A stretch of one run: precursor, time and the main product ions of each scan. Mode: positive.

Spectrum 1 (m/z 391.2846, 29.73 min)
149.002/100 391.290/99 280.141/74 150.012/44 279.156/37 113.082/29 374.285/27 375.300/26 166.997/18 71.068/17 114.070/16 262.076/16 332.106/11 260.883/11 168.010/9 72.072/5 357.193/5 334.156/4 195.166/4 278.267/4 346.250/3 333.017/3

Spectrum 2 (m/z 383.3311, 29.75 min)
383.326/100 365.252/10 327.092/2 323.250/2 253.245/2 247.225/1 163.192/1 295.140/1 157.089/1 325.186/1 309.230/1 301.328/1 209.180/1 271.295/1 239.267/1 366.250/1 347.280/1 337.205/1 123.067/1 229.232/1 137.119/1 243.262/1

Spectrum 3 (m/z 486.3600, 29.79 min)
399.278/100 469.298/60 468.248/53 401.069/22 426.256/17 451.258/11 428.253/9 427.135/7 442.296/7 398.348/5 450.263/5 412.320/5 301.166/5 354.275/5 410.334/4 441.404/4 365.210/4 477.546/4 440.325/4 425.250/4 372.311/4 283.276/4

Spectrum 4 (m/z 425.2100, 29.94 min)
365.170/100 407.267/50 408.349/21 295.187/17 367.168/16 389.142/12 337.149/11 406.413/9 267.161/8 251.093/7 311.147/7 379.274/7 351.182/7 123.138/6 281.141/6 293.208/6 309.177/6 325.286/6 263.109/6 237.249/6 369.241/6 343.171/6

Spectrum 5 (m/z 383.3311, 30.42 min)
365.269/100 323.206/28 327.151/19 253.065/17 295.228/15 247.259/11 301.236/10 239.133/9 309.252/9 341.245/8 325.141/8 123.057/7 339.119/7 137.060/7 347.315/6 337.291/6 209.185/6 271.234/6 211.231/5 257.317/5 355.187/5 283.230/5

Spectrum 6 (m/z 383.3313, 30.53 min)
365.292/100 323.140/30 327.111/22 253.161/17 247.262/14 295.242/13 301.274/12 325.194/11 157.136/9 163.196/9 337.200/7 347.220/7 239.222/7 269.124/7 309.165/7 267.202/7 123.071/6 341.323/6 366.329/6 137.139/6 257.290/6 339.360/5

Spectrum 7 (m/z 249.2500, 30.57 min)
132.130/100 118.128/32 231.176/11 207.113/2 189.114/2 203.217/2

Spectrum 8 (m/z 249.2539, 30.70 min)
132.143/100 118.123/29 231.188/11

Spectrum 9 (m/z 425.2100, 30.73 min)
365.187/100 407.285/65 408.279/23 367.136/21 295.185/16 337.193/12 351.150/10 237.132/9 381.158/9 406.322/9 366.165/8 389.159/8 251.190/7 383.237/7 239.163/7 281.108/7 123.087/7 363.367/7 311.244/6 293.138/6 193.142/6 323.235/6

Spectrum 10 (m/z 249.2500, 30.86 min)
132.131/100 118.103/29 231.131/11 203.065/2

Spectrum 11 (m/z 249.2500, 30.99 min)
132.122/100 118.130/28 231.149/11 207.095/2 203.132/2

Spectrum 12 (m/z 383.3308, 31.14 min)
365.251/100 327.099/29 323.127/26 295.114/19 253.142/16 247.295/12 325.202/11 366.230/11 157.122/11 301.244/10 225.177/9 137.051/8 123.114/8 163.209/7 267.238/7 337.245/6 213.167/6 239.202/6 251.193/6 195.152/6 309.154/6 347.144/6

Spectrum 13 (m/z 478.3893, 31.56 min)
478.394/100 461.267/59 460.379/45 418.256/22 421.112/17 419.183/16 459.549/14 443.276/11 420.167/11 417.490/9 393.124/9 415.195/7 433.314/7 434.202/7 391.331/6 437.083/6 435.236/6 442.100/5 361.214/5 394.136/5 365.183/5 390.404/4

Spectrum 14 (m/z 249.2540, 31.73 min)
132.113/100 118.127/30 231.151/11 203.187/2

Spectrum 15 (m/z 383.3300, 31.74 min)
383.327/100 365.256/12 323.183/3 327.097/3 253.151/2 295.113/2 247.268/1 157.109/1 325.215/1 163.126/1 337.337/1 301.206/1 267.203/1 271.091/1 309.136/1 137.134/1 341.148/1 347.179/1 239.056/1 366.259/1 211.162/1 123.073/1

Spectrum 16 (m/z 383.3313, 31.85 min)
365.295/100 323.235/27 327.101/26 295.150/14 253.121/13 325.136/11 301.244/9 136.995/9 163.141/9 123.109/8 271.173/7 251.186/7 309.146/7 157.149/6 366.227/6 239.236/6 337.293/6 175.148/5 165.197/5 285.332/5 279.176/5

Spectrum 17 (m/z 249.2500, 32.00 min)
132.092/100 118.142/27 231.135/12 189.174/2

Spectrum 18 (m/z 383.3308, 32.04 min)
383.332/100 365.248/10 327.114/2 323.139/2 253.195/1 295.152/1 163.173/1 309.240/1 301.308/1 157.049/1 337.345/1 325.188/1 123.069/1 341.254/1 366.257/1 137.175/1 223.186/1 324.308/1 267.139/1 271.209/1 177.125/1 209.193/1

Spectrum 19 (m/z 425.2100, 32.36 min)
365.181/100 407.297/62 408.315/19 367.163/18 295.239/14 337.252/14 406.383/11 237.111/11 389.211/10 379.167/10 366.263/9 123.081/9 351.190/9 323.108/8 281.183/8 353.324/8 293.169/8 239.030/7 343.165/7 381.136/7 181.044/7 251.157/7

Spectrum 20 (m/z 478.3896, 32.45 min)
461.272/100 460.348/69 419.103/26 418.217/21 443.246/21 393.216/18 459.506/17 421.164/16 442.466/14 420.201/13 365.253/13 433.346/11 435.152/9 337.311/8 335.119/7 437.057/7 417.298/7 347.151/7 321.240/7 469.556/7 293.226/7 415.371/6

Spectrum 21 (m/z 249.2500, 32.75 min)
132.129/100 118.140/25 231.135/13 203.173/2 207.107/2

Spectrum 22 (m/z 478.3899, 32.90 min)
461.276/100 460.408/76 419.232/30 418.337/29 443.264/28 421.225/27 420.223/20 459.552/19 433.324/14 392.925/13 434.280/13 435.320/12 442.393/12 415.275/11 349.258/10 365.172/8 470.334/8 391.349/8 265.183/7 469.341/7 335.293/7 404.269/7

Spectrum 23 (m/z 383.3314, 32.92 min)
365.311/100 323.135/25 327.153/24 253.126/19 295.203/16 247.250/13 325.244/10 163.188/9 239.218/9 157.132/9 301.241/9 347.233/7 123.078/7 337.280/7 137.045/7 309.136/7 193.204/7 366.347/6 197.156/6 341.203/6 251.212/6 267.091/6

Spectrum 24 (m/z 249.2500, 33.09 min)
132.128/100 118.151/27 231.263/12 207.096/2 191.138/2

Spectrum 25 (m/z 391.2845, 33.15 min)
391.290/100 149.019/89 280.155/80 279.147/45 149.995/41 113.086/30 374.275/23 375.152/19 166.967/18 71.070/16 262.135/15 114.111/14 331.994/12 261.260/11 168.078/9 357.297/8 373.289/8 195.129/5 72.097/4 356.246/4 329.299/4 333.244/4

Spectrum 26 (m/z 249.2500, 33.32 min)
132.131/100 118.143/26 231.116/12 203.141/2

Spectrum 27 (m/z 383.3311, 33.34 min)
365.282/100 327.097/24 323.219/20 295.179/17 253.173/16 163.145/10 247.260/9 301.298/9 309.123/8 347.317/7 337.354/7 123.144/7 325.276/7 251.139/7 239.264/7 137.170/7 223.196/7 366.388/7 225.245/6 267.292/6 271.119/6 209.174/6

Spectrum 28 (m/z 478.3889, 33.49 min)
478.384/100 461.323/51 460.460/34 418.271/20 419.189/18 443.189/14 459.660/12 421.203/12 393.194/9 420.188/8 442.015/6 417.397/6 389.273/6 391.205/6 433.322/5 307.277/5 365.290/5 406.824/4 337.412/4 434.213/4 435.139/4 379.274/4

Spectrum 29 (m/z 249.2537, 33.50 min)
132.083/100 118.119/29 231.132/11 191.182/2

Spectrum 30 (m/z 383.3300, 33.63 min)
365.293/100 327.102/22 323.209/20 295.191/14 253.230/12 157.156/12 247.292/11 163.172/10 325.216/10 239.283/10 347.211/9 301.192/8 271.299/7 123.131/7 337.302/6 366.343/6 339.304/6 309.142/6 281.202/6 209.145/6 137.102/5 213.206/5

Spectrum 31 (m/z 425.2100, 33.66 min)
365.159/100 407.274/50 408.269/21 367.128/19 295.110/19 406.455/13 337.161/12 281.166/11 389.137/9 383.208/8 343.117/7 381.213/7 123.093/7 311.203/7 351.251/7 309.254/6 251.113/6 369.160/6 239.190/5 237.053/5 181.125/5 366.187/5

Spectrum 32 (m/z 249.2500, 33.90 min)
132.069/100 118.121/28 231.144/11 189.065/2 207.115/2 221.185/2

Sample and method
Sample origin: Homo sapiens
MS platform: LTQ Velos ETD
Sample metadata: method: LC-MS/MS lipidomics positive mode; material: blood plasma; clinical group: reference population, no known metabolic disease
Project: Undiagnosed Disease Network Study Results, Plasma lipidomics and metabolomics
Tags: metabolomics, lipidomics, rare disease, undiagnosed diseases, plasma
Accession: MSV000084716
